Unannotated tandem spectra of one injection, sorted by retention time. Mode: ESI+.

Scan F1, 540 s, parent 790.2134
#MZ	Relative intensity
157.105	5.5
183.138	5.1
184.073	6.4
195.045	5.0
201.118	5.7
259.155	5.4
283.262	100.0
284.269	23.5
295.260	5.3
309.278	14.0
311.295	85.4
312.294	20.2
389.235	4.9
489.057	5.3

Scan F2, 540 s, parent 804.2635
#MZ	Relative intensity
167.056	2.5
223.066	4.0
283.263	100.0
284.265	19.1
299.061	6.3
311.294	98.4
312.301	22.3
313.301	2.6
355.069	5.4
356.073	3.5
359.033	5.8
360.026	2.8
801.567	16.6
802.566	14.0

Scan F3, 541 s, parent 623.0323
#MZ	Relative intensity
287.947	6.5
289.945	8.2
331.954	13.0
351.959	13.3
393.971	25.9
413.979	16.0
415.973	9.5
455.985	14.4
475.993	21.0
477.989	41.9
540.006	100.0
541.010	11.1
558.016	32.8
623.032	94.6

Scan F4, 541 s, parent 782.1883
#MZ	Relative intensity
223.064	12.2
225.058	6.8
287.007	7.2
299.066	16.3
300.064	11.3
301.060	11.4
355.072	14.6
356.072	18.2
357.068	24.7
358.067	11.4
359.026	11.1
360.028	9.6
361.026	11.5
782.188	100.0

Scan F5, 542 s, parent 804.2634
#MZ	Relative intensity
171.137	3.7
283.262	99.9
284.267	16.6
285.267	1.9
299.063	4.4
309.276	9.2
311.293	100.0
312.299	23.4
313.299	3.0
355.073	3.1
356.326	2.2
359.027	3.7
467.109	2.0
469.325	2.1

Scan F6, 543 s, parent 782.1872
#MZ	Relative intensity
223.061	22.1
224.061	16.3
239.102	14.8
299.063	16.4
301.059	22.9
309.290	16.8
311.295	18.2
355.068	17.4
356.072	16.1
357.068	34.9
359.032	16.8
361.028	24.1
373.087	25.9
782.184	100.0

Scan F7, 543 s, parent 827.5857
#MZ	Relative intensity
95.079	1.6
171.138	8.1
172.139	2.4
283.262	2.0
309.278	6.3
310.283	3.8
311.294	7.3
312.300	1.8
337.310	1.7
367.356	1.8
368.362	3.2
684.995	1.7
825.612	3.1
827.586	100.0

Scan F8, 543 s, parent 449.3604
#MZ	Relative intensity
149.022	100.0
150.029	14.2
184.944	6.1
214.156	5.4
298.974	5.2
334.125	7.6
360.028	6.1
361.276	7.7
447.258	9.6
447.292	14.1
447.375	8.8
449.360	63.8

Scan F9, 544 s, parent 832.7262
#MZ	Relative intensity
177.169	14.3
225.059	12.5
255.067	12.5
278.250	15.7
283.265	83.3
309.279	52.7
311.294	100.0
312.304	36.2
317.247	17.0
355.001	12.8
355.070	26.4
390.262	13.8
828.590	15.1
829.602	29.0

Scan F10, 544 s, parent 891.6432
#MZ	Relative intensity
127.098	4.1
173.058	4.2
190.907	5.1
204.186	4.5
227.025	4.4
239.098	3.9
283.267	5.9
291.234	3.7
309.274	5.5
323.271	5.3
368.361	8.6
616.351	4.3
711.487	4.1
891.636	100.0

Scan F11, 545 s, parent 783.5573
#MZ	Relative intensity
121.100	1.2
171.136	5.1
259.151	0.9
283.264	6.6
309.278	5.2
310.282	2.0
311.293	6.2
324.259	1.0
367.356	9.5
368.359	3.6
369.365	1.5
449.349	1.1
781.183	1.0
783.559	100.0

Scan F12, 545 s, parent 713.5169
#MZ	Relative intensity
131.089	2.7
149.132	3.7
171.135	3.2
187.152	2.7
189.159	2.7
190.898	5.2
203.137	3.2
238.155	2.8
283.144	3.2
283.267	3.2
411.266	2.9
710.534	3.4
711.535	3.6
713.516	100.0

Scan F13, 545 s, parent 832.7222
#MZ	Relative intensity
160.118	11.1
167.059	11.7
225.102	12.0
283.263	69.9
284.263	19.1
309.284	20.6
310.281	16.2
311.297	100.0
312.301	35.9
368.356	11.1
828.592	16.5
829.603	51.8
830.596	48.5
832.717	36.4

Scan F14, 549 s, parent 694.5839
#MZ	Relative intensity
133.087	6.7
153.164	4.0
171.136	12.3
177.116	4.8
189.155	6.0
309.278	7.3
311.289	4.4
327.208	7.3
367.355	100.0
368.359	21.1
369.365	6.8
393.373	26.6
394.381	6.4
596.476	4.0

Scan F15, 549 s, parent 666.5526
#MZ	Relative intensity
133.086	2.8
262.195	2.1
283.265	3.2
284.817	2.6
298.269	2.5
352.295	2.0
367.356	100.0
368.360	23.3
369.364	3.1
540.024	2.8
552.358	2.6
622.038	16.9
623.043	3.2
663.472	2.4

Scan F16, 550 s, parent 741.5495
#MZ	Relative intensity
123.115	13.2
127.061	10.3
132.102	13.5
182.096	9.4
209.125	8.5
262.243	9.5
263.255	12.0
282.052	9.9
309.283	12.2
311.297	16.9
323.261	8.9
377.216	9.0
739.541	92.0
741.544	100.0

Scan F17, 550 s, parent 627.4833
#MZ	Relative intensity
193.178	8.3
283.270	8.8
287.129	17.4
287.178	10.7
296.288	8.8
368.325	8.5
368.395	8.6
369.363	15.5
623.985	20.3
624.093	16.1
625.296	11.7
625.460	94.1
625.504	100.0
625.631	7.8

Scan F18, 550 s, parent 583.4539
#MZ	Relative intensity
107.092	0.6
243.126	0.7
282.289	1.7
283.284	0.7
313.264	0.7
581.426	1.5
581.476	1.2
583.449	100.0

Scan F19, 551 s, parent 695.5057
#MZ	Relative intensity
97.090	6.2
164.113	5.7
170.989	5.9
190.901	7.7
283.266	7.0
309.265	5.5
349.169	5.1
361.216	5.6
367.349	7.4
393.370	11.2
394.375	6.6
693.511	5.5
693.547	6.9
695.502	100.0

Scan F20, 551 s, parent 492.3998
#MZ	Relative intensity
133.102	24.8
136.084	25.6
149.023	73.6
181.081	26.4
227.094	21.7
285.816	32.7
336.795	42.1
354.810	21.3
367.358	100.0
368.361	41.7
372.109	24.4
408.813	40.9
439.304	19.7
454.329	25.2

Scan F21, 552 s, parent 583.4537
#MZ	Relative intensity
175.147	1.4
185.152	1.8
196.180	1.4
209.095	1.4
233.196	1.4
237.224	1.4
243.119	1.9
281.289	2.4
282.277	1.9
299.314	2.6
310.303	1.4
313.275	2.5
581.437	25.8
583.453	100.0

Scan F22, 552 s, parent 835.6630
#MZ	Relative intensity
133.095	1.4
140.073	2.5
165.099	1.7
185.146	2.1
199.129	1.6
200.136	2.0
307.263	2.0
309.281	1.7
310.280	1.5
311.290	3.3
312.296	4.4
325.212	2.2
498.290	1.5
835.659	100.0

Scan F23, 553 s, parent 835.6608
#MZ	Relative intensity
185.155	3.5
283.268	2.3
309.279	8.7
310.280	1.7
311.293	3.3
312.294	2.4
313.295	1.4
331.218	1.4
339.262	1.4
339.324	1.5
360.026	1.8
833.520	1.5
833.558	1.6
835.666	100.0

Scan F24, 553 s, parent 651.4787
#MZ	Relative intensity
139.110	3.4
145.098	3.0
169.121	3.0
199.145	2.6
217.114	2.7
225.108	2.8
225.185	3.2
229.063	3.2
283.124	3.2
310.305	4.0
335.208	2.9
338.251	3.0
606.159	3.2
651.482	100.0

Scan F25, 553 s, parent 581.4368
#MZ	Relative intensity
98.073	7.0
129.985	10.4
137.047	7.7
152.070	7.0
175.152	8.3
187.148	6.3
279.236	7.2
281.146	5.7
282.278	15.9
283.283	9.1
310.307	7.8
323.305	9.9
357.016	6.0
581.438	100.0

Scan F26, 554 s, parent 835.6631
#MZ	Relative intensity
145.099	1.4
167.979	1.4
185.151	10.2
283.262	1.9
299.063	1.9
309.276	9.4
310.283	2.2
311.298	5.6
355.064	1.8
376.127	1.5
803.546	1.4
831.544	1.9
833.609	1.9
835.663	100.0

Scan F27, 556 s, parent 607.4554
#MZ	Relative intensity
96.089	5.4
118.066	5.7
141.127	3.7
143.105	4.2
173.140	4.4
175.108	3.7
282.283	8.5
351.245	3.9
423.366	6.6
550.568	4.0
573.457	3.9
604.472	4.6
605.411	8.0
607.456	100.0

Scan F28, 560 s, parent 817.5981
#MZ	Relative intensity
117.089	4.7
215.128	3.9
269.119	5.1
283.263	8.9
303.108	4.0
309.275	6.6
339.338	4.2
357.074	4.6
375.302	4.4
382.385	5.3
508.407	5.1
647.564	4.1
814.554	4.1
817.595	100.0

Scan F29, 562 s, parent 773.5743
#MZ	Relative intensity
104.010	3.5
107.964	4.1
151.153	3.3
169.036	3.4
189.169	3.4
225.130	3.0
309.281	4.1
310.281	3.0
383.374	4.3
445.092	7.3
621.546	3.5
706.636	7.8
707.634	5.7
773.579	100.0

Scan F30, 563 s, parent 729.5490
#MZ	Relative intensity
105.065	3.3
120.085	4.1
132.078	2.5
188.067	10.1
189.079	3.3
211.140	2.5
265.274	2.7
300.293	3.5
309.278	4.3
337.009	2.6
375.202	2.7
538.722	2.8
589.480	4.0
729.549	100.0

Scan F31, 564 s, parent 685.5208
#MZ	Relative intensity
252.271	6.6
264.270	34.2
265.265	17.0
266.256	5.2
282.279	87.1
283.280	14.6
300.290	26.0
301.298	9.2
353.271	5.7
384.389	4.7
648.618	10.0
666.631	23.3
667.644	13.6
685.520	100.0

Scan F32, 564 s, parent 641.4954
#MZ	Relative intensity
107.967	2.6
257.221	1.5
264.266	1.8
287.145	3.4
309.275	2.2
310.310	14.2
311.316	3.1
319.236	1.6
327.335	1.8
387.153	2.0
405.113	1.6
639.477	21.6
639.780	1.7
641.495	100.0

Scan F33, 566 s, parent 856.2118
#MZ	Relative intensity
223.063	12.1
285.009	12.1
299.063	19.1
300.060	13.8
301.058	16.2
355.068	31.1
356.068	20.0
357.066	35.5
358.063	12.8
359.028	19.5
360.027	16.8
361.023	19.3
373.092	11.2
856.204	100.0

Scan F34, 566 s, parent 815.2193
#MZ	Relative intensity
167.055	65.8
225.043	36.7
239.094	80.7
267.001	16.1
285.007	34.6
299.061	100.0
300.063	36.7
355.069	88.6
356.072	15.1
357.064	30.5
359.030	37.6
373.077	14.6
415.039	20.1
429.081	15.2

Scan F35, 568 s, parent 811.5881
#MZ	Relative intensity
110.106	2.2
187.075	2.3
199.170	7.0
200.170	2.8
215.068	2.0
263.172	3.0
309.273	7.0
310.281	3.9
311.292	3.4
312.291	2.4
541.367	2.1
646.422	2.0
809.642	6.7
811.590	100.0

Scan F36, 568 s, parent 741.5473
#MZ	Relative intensity
111.041	5.4
134.108	4.8
158.060	4.9
176.038	5.0
190.899	5.3
225.087	7.0
283.262	78.3
284.270	6.7
311.130	4.9
311.296	76.5
312.298	13.3
539.019	6.1
575.479	5.4
741.550	100.0

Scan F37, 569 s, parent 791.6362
#MZ	Relative intensity
169.102	1.4
199.167	2.1
276.237	1.4
283.266	4.5
284.263	1.9
309.272	6.0
310.277	2.0
311.292	3.1
312.312	2.9
788.537	2.1
789.498	2.2
789.556	3.6
789.671	1.2
791.636	100.0

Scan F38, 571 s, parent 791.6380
#MZ	Relative intensity
129.061	0.8
199.174	0.9
208.983	0.7
283.263	1.9
284.263	1.1
309.275	2.3
310.275	1.7
311.287	1.2
312.300	2.1
331.181	0.8
752.562	0.7
789.541	0.9
789.617	1.2
791.638	100.0

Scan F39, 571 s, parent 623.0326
#MZ	Relative intensity
125.989	9.2
331.951	15.2
373.964	8.3
393.974	24.3
413.977	20.6
415.970	14.5
455.989	22.2
475.990	25.6
477.989	40.2
478.993	7.9
540.008	100.0
541.008	8.9
558.014	27.5
623.033	93.6

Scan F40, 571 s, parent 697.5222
#MZ	Relative intensity
113.095	4.4
121.101	4.8
134.104	4.8
176.061	7.5
191.012	4.6
277.231	4.9
311.317	4.3
394.372	5.0
405.258	4.3
477.268	4.9
531.335	6.4
656.025	4.1
661.540	4.0
697.519	100.0

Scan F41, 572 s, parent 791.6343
#MZ	Relative intensity
210.190	0.7
214.113	0.7
283.261	1.7
284.270	0.6
289.185	0.8
309.279	1.5
310.269	0.7
311.297	1.7
312.300	0.9
313.300	1.1
645.383	0.7
731.574	0.9
789.533	1.0
791.634	100.0

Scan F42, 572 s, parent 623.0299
#MZ	Relative intensity
289.942	12.6
329.954	7.7
331.951	12.5
393.971	20.3
413.977	21.8
415.972	16.8
455.988	21.5
457.990	8.0
475.996	41.3
477.990	52.1
540.005	100.0
541.018	10.4
558.016	46.2
623.035	91.3

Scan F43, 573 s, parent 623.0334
#MZ	Relative intensity
291.941	11.7
329.959	12.4
331.953	14.3
351.957	11.0
393.972	25.1
413.979	14.0
415.973	18.1
455.985	25.5
475.993	33.8
477.990	38.0
540.007	100.0
541.005	15.6
558.017	35.4
623.031	81.1

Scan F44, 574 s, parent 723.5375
#MZ	Relative intensity
137.127	4.2
158.916	4.7
176.065	4.1
192.895	5.0
225.090	4.4
282.276	4.7
309.064	5.2
309.279	4.4
348.258	4.9
415.238	4.0
536.448	4.0
721.509	4.5
721.595	24.6
723.542	100.0

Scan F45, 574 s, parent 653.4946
#MZ	Relative intensity
119.084	3.9
120.085	3.8
296.252	3.4
300.290	4.0
309.274	6.7
310.306	6.8
339.290	3.6
354.375	4.1
368.378	3.5
440.221	3.9
495.261	6.6
552.332	3.5
607.399	3.4
653.494	100.0

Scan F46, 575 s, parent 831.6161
#MZ	Relative intensity
123.115	1.2
124.093	1.5
132.105	1.3
135.114	1.4
169.046	1.3
169.175	1.1
175.095	1.1
219.030	1.5
309.281	1.8
311.296	2.6
324.275	1.1
395.386	5.1
396.391	5.5
831.612	100.0

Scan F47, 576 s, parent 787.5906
#MZ	Relative intensity
103.041	0.9
133.090	0.9
281.134	0.8
309.277	6.3
310.283	1.6
311.296	5.7
312.293	1.0
395.387	3.1
396.387	5.6
397.388	1.6
398.405	0.7
454.968	0.8
785.522	1.0
787.593	100.0

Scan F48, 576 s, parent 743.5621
#MZ	Relative intensity
147.052	0.8
161.095	0.8
161.132	0.8
175.088	1.3
235.113	0.7
253.181	0.7
283.262	1.0
287.030	0.7
323.253	0.9
395.380	2.6
396.393	4.5
397.399	1.1
741.531	0.8
743.562	100.0

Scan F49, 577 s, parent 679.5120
#MZ	Relative intensity
107.971	3.1
157.119	3.5
160.958	3.1
187.076	4.0
192.179	3.0
230.175	2.9
318.131	4.8
325.233	2.9
401.268	3.6
677.411	3.1
677.448	3.4
677.490	3.0
677.554	4.9
679.508	100.0

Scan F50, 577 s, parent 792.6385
#MZ	Relative intensity
213.093	2.3
275.196	2.4
309.281	2.8
337.308	3.1
345.236	2.5
398.321	2.2
482.313	2.8
659.533	2.8
788.591	22.9
789.531	4.0
789.598	24.9
790.541	2.4
790.591	5.4
792.637	100.0

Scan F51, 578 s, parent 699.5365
#MZ	Relative intensity
122.971	0.5
283.262	1.3
311.298	1.9
312.293	0.6
395.386	1.1
396.381	2.4
397.394	1.6
631.512	0.5
699.536	100.0

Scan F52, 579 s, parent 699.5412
#MZ	Relative intensity
156.097	1.8
203.216	1.7
227.189	1.5
230.094	1.4
283.264	6.3
284.269	1.6
311.298	2.6
312.302	1.5
317.226	1.8
395.396	2.4
396.389	1.5
397.370	1.5
697.583	1.2
699.546	100.0

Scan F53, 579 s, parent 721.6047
#MZ	Relative intensity
124.087	23.1
133.076	24.6
142.928	61.1
217.226	23.7
283.270	45.4
284.249	38.0
312.303	35.3
395.359	100.0
396.369	23.1
396.399	34.1
567.470	27.0
719.518	26.1
719.569	37.4
719.603	73.6

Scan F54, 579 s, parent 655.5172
#MZ	Relative intensity
107.970	41.6
134.983	39.3
225.145	40.5
264.240	43.3
283.232	47.4
287.165	75.2
295.038	48.6
300.258	45.7
311.299	100.0
311.385	46.8
455.063	37.0
495.229	44.5
653.485	35.8
653.660	71.1

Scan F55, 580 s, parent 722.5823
#MZ	Relative intensity
131.099	1.3
187.102	1.0
283.255	1.1
283.284	1.2
284.307	1.3
313.269	1.6
395.401	1.3
437.299	1.6
593.681	1.1
719.457	1.2
719.496	1.0
719.576	1.5
719.622	1.2
722.583	100.0

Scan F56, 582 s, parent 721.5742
#MZ	Relative intensity
283.239	99.6
284.240	100.0
311.280	74.4

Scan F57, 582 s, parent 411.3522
#MZ	Relative intensity
95.072	62.0
125.097	69.4
135.081	61.2
142.082	100.0
147.126	81.8
157.076	98.4
159.102	73.6
173.146	66.1
175.095	90.1
177.162	77.7
199.119	71.1
201.089	57.9
211.164	89.3
239.185	66.9

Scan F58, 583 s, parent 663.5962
#MZ	Relative intensity
137.048	38.4
159.017	41.6
167.050	35.8
170.034	44.2
190.917	37.9
225.203	44.2
319.209	43.7
386.176	34.7
489.335	35.2
551.301	37.9
560.378	42.6
597.367	35.2
661.487	79.5
661.527	100.0

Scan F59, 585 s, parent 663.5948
#MZ	Relative intensity
165.123	6.3
185.154	6.0
241.215	8.1
247.213	6.2
293.229	6.9
298.995	7.3
307.156	7.1
311.274	7.0
314.284	6.4
552.278	6.1
627.499	8.7
661.501	11.3
661.547	17.9
663.592	100.0

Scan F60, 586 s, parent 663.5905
#MZ	Relative intensity
133.087	5.5
167.072	4.3
173.053	4.6
189.127	4.0
218.123	3.5
305.145	4.3
327.053	4.2
387.994	5.2
520.415	4.1
551.318	4.8
644.546	4.1
661.525	16.1
661.573	18.8
663.591	100.0

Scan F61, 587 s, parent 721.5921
#MZ	Relative intensity
721.594	100.0

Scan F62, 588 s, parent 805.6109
#MZ	Relative intensity
107.966	7.8
142.937	9.5
201.076	6.8
215.129	8.5
226.102	4.9
281.150	4.9
377.209	5.4
397.171	5.0
404.215	6.8
517.288	5.3
635.462	5.7
635.532	7.9
803.600	48.9
805.616	100.0

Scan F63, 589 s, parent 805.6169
#MZ	Relative intensity
109.106	7.4
176.068	8.9
194.121	8.0
322.249	5.8
386.075	7.3
517.295	6.1
601.292	6.2
635.452	7.1
635.531	6.1
661.584	6.0
749.674	7.0
759.505	6.7
803.597	100.0
805.612	77.9

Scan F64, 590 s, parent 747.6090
#MZ	Relative intensity
148.099	1.2
149.136	1.2
200.115	1.1
206.033	1.1
279.249	1.5
283.262	3.8
284.265	2.3
309.281	5.1
311.294	3.3
312.291	2.5
605.498	1.3
744.688	2.0
745.506	2.0
747.614	100.0

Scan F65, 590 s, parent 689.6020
#MZ	Relative intensity
147.115	5.4
189.106	4.0
193.115	4.4
219.055	4.1
250.166	4.4
267.198	4.9
282.268	4.3
312.302	4.4
386.209	5.9
414.301	4.3
525.375	4.4
577.492	4.2
687.508	12.8
689.606	100.0

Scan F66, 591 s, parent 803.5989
#MZ	Relative intensity
110.058	7.8
120.079	5.9
121.080	8.9
227.205	6.2
229.005	6.0
283.255	6.0
309.276	13.1
311.299	6.0
320.263	6.7
634.983	6.0
635.455	6.1
801.588	14.6
801.656	9.7
803.604	100.0

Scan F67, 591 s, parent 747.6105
#MZ	Relative intensity
109.062	0.9
117.056	0.9
142.936	1.2
184.134	0.8
207.210	0.9
283.264	2.9
309.283	3.1
310.280	2.2
311.293	1.8
312.299	0.8
343.146	0.8
564.937	0.8
745.565	1.3
747.610	100.0

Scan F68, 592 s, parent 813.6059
#MZ	Relative intensity
139.105	2.4
147.116	5.1
185.061	2.4
212.106	2.2
216.143	2.5
227.205	10.9
228.201	4.0
283.263	10.8
284.271	2.4
371.298	2.4
379.226	2.5
587.458	3.5
811.634	3.3
813.608	100.0

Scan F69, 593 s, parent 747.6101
#MZ	Relative intensity
175.092	1.4
177.161	1.3
178.021	1.1
184.989	1.3
209.035	1.0
221.093	1.0
309.271	1.6
310.283	1.7
311.295	1.8
317.195	1.1
351.146	0.9
745.510	1.3
745.568	1.5
747.609	100.0

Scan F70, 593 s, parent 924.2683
#MZ	Relative intensity
223.063	24.9
225.049	9.3
239.093	17.4
285.011	14.6
299.064	36.5
355.074	100.0
356.079	45.8
357.069	27.7
359.032	34.4
360.034	11.9
371.109	33.3
373.084	18.3
429.091	17.1
445.131	14.5

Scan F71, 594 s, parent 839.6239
#MZ	Relative intensity
161.135	2.0
175.095	1.3
189.137	1.5
227.204	5.4
228.207	3.7
229.202	2.3
283.262	4.1
303.235	3.8
309.284	2.5
330.136	1.5
419.124	1.7
813.035	1.6
837.538	1.6
839.623	100.0

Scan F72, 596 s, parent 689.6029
#MZ	Relative intensity
98.982	7.9
111.112	5.6
120.989	9.1
125.027	5.0
190.910	6.4
239.129	5.1
283.270	5.4
295.208	6.9
369.217	5.8
621.321	5.0
651.608	6.2
669.184	5.7
687.540	9.6
689.605	100.0

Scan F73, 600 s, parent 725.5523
#MZ	Relative intensity
119.082	6.5
164.925	6.4
287.120	7.2
309.273	6.1
311.293	12.1
339.144	7.7
366.319	6.1
405.293	6.6
524.112	6.4
721.604	12.1
722.608	8.9
723.451	6.2
723.591	9.1
725.552	100.0

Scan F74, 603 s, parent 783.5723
#MZ	Relative intensity
185.084	6.2
201.169	6.5
283.260	7.3
297.279	7.9
308.287	6.6
309.243	6.6
309.281	10.0
508.167	6.5
733.576	6.4
779.603	7.2
779.713	9.3
780.598	9.7
781.622	42.4
783.573	100.0

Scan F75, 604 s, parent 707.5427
#MZ	Relative intensity
142.934	2.0
162.134	1.3
193.129	1.2
245.227	2.0
298.270	2.2
303.242	2.0
304.224	1.6
313.034	1.3
322.981	1.3
495.272	3.4
607.391	1.9
704.580	1.3
705.599	38.7
707.540	100.0

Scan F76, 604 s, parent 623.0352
#MZ	Relative intensity
289.940	18.3
331.958	23.0
393.971	36.2
413.977	31.3
415.967	18.0
455.992	19.0
475.984	23.9
477.997	31.4
478.991	12.7
540.008	100.0
541.010	17.8
558.013	36.8
559.028	12.1
623.039	83.9

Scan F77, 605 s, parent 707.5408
#MZ	Relative intensity
115.968	2.1
142.936	2.7
262.258	2.1
280.272	4.3
281.180	1.9
298.275	2.2
551.314	1.7
552.326	1.9
692.643	2.7
692.678	2.0
704.570	1.9
704.608	3.0
705.602	70.8
707.543	100.0

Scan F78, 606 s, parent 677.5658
#MZ	Relative intensity
283.273	0.7
677.567	100.0

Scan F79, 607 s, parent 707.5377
#MZ	Relative intensity
142.938	2.5
165.083	1.9
175.142	4.8
253.258	2.0
262.246	4.2
280.258	2.7
551.331	2.3
602.319	2.1
692.639	2.6
693.693	2.1
703.594	3.1
704.594	5.7
705.524	2.5
705.601	100.0

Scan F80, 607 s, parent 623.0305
#MZ	Relative intensity
287.950	15.9
289.944	21.5
351.954	12.1
373.964	12.1
393.970	28.9
413.978	18.1
455.981	26.9
457.990	12.7
475.988	32.2
477.988	37.3
540.008	77.9
541.010	19.8
558.020	41.2
623.029	100.0

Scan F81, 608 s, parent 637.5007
#MZ	Relative intensity
119.955	6.5
170.039	7.9
205.042	11.2
221.119	6.5
226.960	6.3
227.095	7.1
232.126	7.7
320.174	8.1
327.333	8.2
477.309	6.7
601.373	7.7
635.522	9.9
635.584	11.4
637.503	100.0

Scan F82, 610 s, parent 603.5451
#MZ	Relative intensity
163.000	7.5
175.145	3.4
203.028	4.9
211.154	3.6
228.072	3.3
254.004	3.7
336.808	3.6
352.322	3.5
424.049	4.1
534.464	3.8
601.431	3.6
601.483	5.3
601.552	5.6
603.543	100.0

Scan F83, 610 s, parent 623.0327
#MZ	Relative intensity
204.973	8.7
267.938	8.9
282.278	9.6
290.928	8.2
393.970	12.0
413.979	13.6
415.978	14.1
455.983	10.2
475.998	9.9
477.991	21.7
540.004	49.2
558.016	29.1
621.504	13.3
623.037	100.0

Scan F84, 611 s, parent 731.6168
#MZ	Relative intensity
133.103	6.7
135.082	7.3
151.109	5.8
225.093	9.4
247.112	5.5
265.120	5.7
283.259	9.1
311.205	5.6
326.271	6.1
390.241	6.5
395.226	6.3
728.574	14.2
729.610	11.5
731.616	100.0

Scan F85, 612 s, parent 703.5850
#MZ	Relative intensity
172.131	3.6
283.268	5.8
309.290	6.5
310.281	4.6
373.156	3.5
495.257	3.7
519.252	3.5
551.333	4.7
575.483	4.2
607.383	3.8
663.457	3.8
701.483	3.9
701.526	8.9
703.583	100.0

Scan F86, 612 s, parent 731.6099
#MZ	Relative intensity
109.065	5.2
149.132	5.4
164.918	13.7
201.163	6.1
281.244	8.5
287.146	5.5
311.287	5.4
661.524	5.6
687.439	14.7
727.564	6.7
728.591	19.4
729.567	8.3
729.617	5.7
731.611	100.0

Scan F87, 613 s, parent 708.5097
#MZ	Relative intensity
439.210	19.5
440.216	6.4
495.273	100.0
496.278	26.6
497.279	5.8
551.253	11.7
551.339	89.2
552.342	37.4
553.339	6.6
607.403	60.9
608.410	26.7
609.410	7.3
663.470	36.2
664.473	17.1

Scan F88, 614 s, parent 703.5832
#MZ	Relative intensity
283.265	11.5
309.288	26.3
413.289	6.8
423.451	7.1
424.034	7.4
439.199	27.7
495.272	80.2
496.277	6.8
551.338	100.0
551.429	7.1
607.408	86.4
663.461	30.7
701.482	6.9
701.523	11.4

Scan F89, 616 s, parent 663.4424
#MZ	Relative intensity
327.100	4.3
383.133	14.3
384.133	5.4
439.197	36.2
440.195	12.6
495.255	100.0
496.259	43.7
551.320	62.9
552.331	19.8
553.319	8.0
607.379	29.8
608.387	12.4
661.389	5.4
661.522	5.1

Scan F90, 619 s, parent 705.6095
#MZ	Relative intensity
137.052	8.9
171.068	7.2
187.143	7.6
425.253	7.1
439.197	36.2
495.259	100.0
496.260	22.3
551.324	87.2
552.329	29.0
607.379	51.6
608.388	27.8
663.450	38.6
703.466	7.8
703.575	88.8

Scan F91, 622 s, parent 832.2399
#MZ	Relative intensity
167.057	31.4
225.043	34.5
239.093	65.2
281.051	15.1
285.008	22.8
299.062	75.6
355.070	100.0
356.070	46.5
357.070	20.5
359.027	28.1
373.084	13.7
415.032	18.2
416.035	26.2
429.085	17.2

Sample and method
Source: Actinomycetes
Dataset: T ISH SEVEN STRAIN MODELLING
